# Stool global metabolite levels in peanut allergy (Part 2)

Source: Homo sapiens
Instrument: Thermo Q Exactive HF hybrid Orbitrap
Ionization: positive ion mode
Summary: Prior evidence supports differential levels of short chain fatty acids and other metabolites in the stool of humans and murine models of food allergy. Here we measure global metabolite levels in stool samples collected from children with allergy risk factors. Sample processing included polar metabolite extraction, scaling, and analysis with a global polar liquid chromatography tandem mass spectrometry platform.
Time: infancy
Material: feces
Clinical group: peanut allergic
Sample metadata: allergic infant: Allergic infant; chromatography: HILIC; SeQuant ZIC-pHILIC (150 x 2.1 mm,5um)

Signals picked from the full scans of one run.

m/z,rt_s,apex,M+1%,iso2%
238.0912,583,2.6e5,-,-
371.1429,583,2.4e5,-,-
226.0708,583,2.3e5,-,-
347.1471,583,1.5e5,-,-
296.1325,583,1.5e5,-,-
274.0100,583,1.4e5,-,-
275.1249,583,1.4e5,-,-
88.0764,585,9.3e5,-,-
190.1435,585,2.3e5,-,-
220.1173,585,2.2e5,-,-
152.1284,585,1.8e5,-,-
262.0911,585,1.6e5,-,-
138.0554,586,8.9e5,-,-
240.1088,586,4.3e5,-,-
345.1568,586,4.3e5,-,-
288.1204,586,3.7e5,-,-
252.0891,586,3.7e5,-,-
244.0919,586,3.1e5,-,-
337.0657,586,2.9e5,-,-
190.1444,586,2.8e5,-,-
264.1065,586,2.7e5,-,-
168.0660,586,2.5e5,-,-
241.0810,586,2.5e5,-,-
132.1025,586,2.3e5,-,-
165.0758,586,2.1e5,-,-
262.0933,586,1.9e5,-,-
142.0867,586,1.4e5,-,-
278.1245,588,7.3e5,-,-
161.1007,588,5.5e5,-,-
294.1196,588,5.4e5,-,-
217.1555,588,3.9e5,-,-
171.1133,588,3.6e5,-,-
245.1122,588,2.8e5,-,-
345.1309,588,2.8e5,-,-
288.1178,588,2.5e5,-,-
230.0765,588,2.2e5,-,-
371.1464,588,1.9e5,-,-
261.1432,588,1.7e5,-,-
414.2328,588,1.6e5,-,-
97.0290,588,1.6e5,-,-
245.1600,588,1.6e5,-,-
432.1675,588,1.6e5,-,-
291.1252,588,1.5e5,-,-
275.1951,588,1.5e5,-,-
334.1847,588,1.4e5,-,-
87.0444,589,5.0e5,-,-
343.1445,589,4.0e5,-,-
247.0415,589,3.9e5,-,-
290.1334,589,3.1e5,-,-
223.1000,589,2.9e5,-,-
306.1169,589,2.5e5,-,-
144.9828,589,2.2e5,-,-
260.1981,589,2.1e5,-,-
221.1127,589,2.0e5,-,-
207.0501,589,1.8e5,-,-
230.0780,589,1.6e5,-,-
241.1176,589,1.4e5,-,-
245.0625,589,1.4e5,-,-
242.0861,591,8.4e5,-,-
213.0990,591,5.2e5,-,-
345.1603,591,4.7e5,-,-
245.1144,591,3.9e5,-,-
335.1435,591,3.4e5,-,-
343.1412,591,3.0e5,-,-
345.1275,591,2.9e5,-,-
147.0654,591,2.0e5,-,-
294.1170,592,8.2e5,-,-
242.0881,592,7.5e5,-,-
160.0609,592,5.5e5,-,-
300.1540,592,5.2e5,-,-
244.0804,592,4.5e5,-,-
240.1068,592,4.5e5,-,-
300.1568,592,3.3e5,-,-
421.2001,592,2.8e5,-,-
247.0589,592,2.8e5,-,-
265.1043,592,2.7e5,-,-
223.0819,592,2.4e5,-,-
152.1282,592,2.3e5,-,-
145.6986,594,1.1e6,-,-
146.5386,594,9.2e5,-,-
146.0979,594,9.1e5,-,-
146.1399,594,7.7e5,-,-
146.0941,594,5.3e5,-,-
146.1465,594,4.8e5,-,-
146.0957,594,4.5e5,-,-
163.1098,594,4.4e5,-,-
146.0921,594,3.8e5,-,-
386.1645,594,3.5e5,-,-
146.0476,594,3.3e5,-,-
260.1959,594,3.2e5,-,-
146.1860,594,3.0e5,-,-
146.2433,594,2.9e5,-,-
77.9457,594,2.2e5,-,-
503.2119,594,1.7e5,-,-
146.1353,595,1.0e6,-,-
135.1020,595,5.1e5,-,-
146.5370,597,8.7e5,-,-
146.5055,597,5.8e5,-,-
148.0425,597,3.7e5,-,-
247.0565,597,3.0e5,-,-
